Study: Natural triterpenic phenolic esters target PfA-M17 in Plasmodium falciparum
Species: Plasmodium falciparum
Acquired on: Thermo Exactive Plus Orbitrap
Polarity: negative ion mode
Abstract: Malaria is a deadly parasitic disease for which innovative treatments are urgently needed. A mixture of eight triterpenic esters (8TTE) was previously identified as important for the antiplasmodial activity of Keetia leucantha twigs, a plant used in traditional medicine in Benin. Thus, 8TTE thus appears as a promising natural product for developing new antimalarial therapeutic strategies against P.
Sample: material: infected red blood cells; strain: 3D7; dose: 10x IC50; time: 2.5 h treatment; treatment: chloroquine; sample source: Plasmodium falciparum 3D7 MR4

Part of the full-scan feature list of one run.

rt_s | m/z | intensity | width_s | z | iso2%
1238 | 459.298 | 6.2e5 | 15 | - | -
1238 | 447.358 | 5.2e5 | 13 | - | -
1239 | 307.238 | 1.6e6 | 6 | 1 | -
1239 | 725.576 | 8.3e5 | 4 | 1 | -
1239 | 464.300 | 3.5e5 | 10 | - | -
1239 | 739.556 | 3.2e5 | 4 | - | -
1239 | 390.264 | 2.1e6 | 4 | 1 | -
1239 | 361.261 | 1.8e6 | 5 | 1 | 32
1239 | 724.545 | 1.2e6 | 4 | 1 | -
1239 | 440.300 | 8.9e5 | 5 | 1 | -
1239 | 413.336 | 8.4e5 | 6 | - | -
1239 | 388.224 | 8.1e5 | 4 | - | -
1239 | 440.319 | 7.6e5 | 25 | - | -
1239 | 741.572 | 6.5e5 | 4 | 1 | -
1239 | 407.267 | 5.5e5 | 6 | - | -
1239 | 697.581 | 4.6e5 | 4 | - | -
1239 | 795.618 | 4.0e5 | 4 | 1 | -
1239 | 251.175 | 3.9e5 | 4 | - | -
1239 | 579.399 | 3.8e5 | 4 | - | -
1239 | 251.248 | 3.6e5 | 4 | - | -
1240 | 433.307 | 2.7e6 | 6 | 1 | -
1240 | 258.206 | 1.5e6 | 4 | 1 | -
1240 | 477.314 | 1.2e6 | 5 | 1 | -
1240 | 743.588 | 7.6e5 | 3 | 1 | -
1240 | 476.317 | 6.2e5 | 6 | - | -
1240 | 432.310 | 5.4e5 | 5 | - | -
1240 | 388.248 | 4.1e5 | 4 | - | -
1240 | 417.320 | 3.8e5 | 15 | - | -
1240 | 279.162 | 4.2e5 | 4 | - | -
1240 | 411.249 | 3.5e5 | 4 | - | -
1241 | 445.305 | 1.1e6 | 11 | 1 | -
1241 | 481.399 | 1.6e6 | 21 | - | -
1241 | 390.288 | 6.5e5 | 6 | - | -
1241 | 377.264 | 4.9e5 | 4 | - | -
1242 | 414.332 | 3.6e6 | 6 | 1 | -
1242 | 354.311 | 2.2e6 | 5 | 1 | -
1242 | 637.477 | 4.6e5 | 4 | - | -
1242 | 554.524 | 4.2e5 | 6 | - | -
1242 | 479.347 | 4.0e5 | 71 | - | -
1242 | 610.513 | 3.5e5 | 4 | - | -
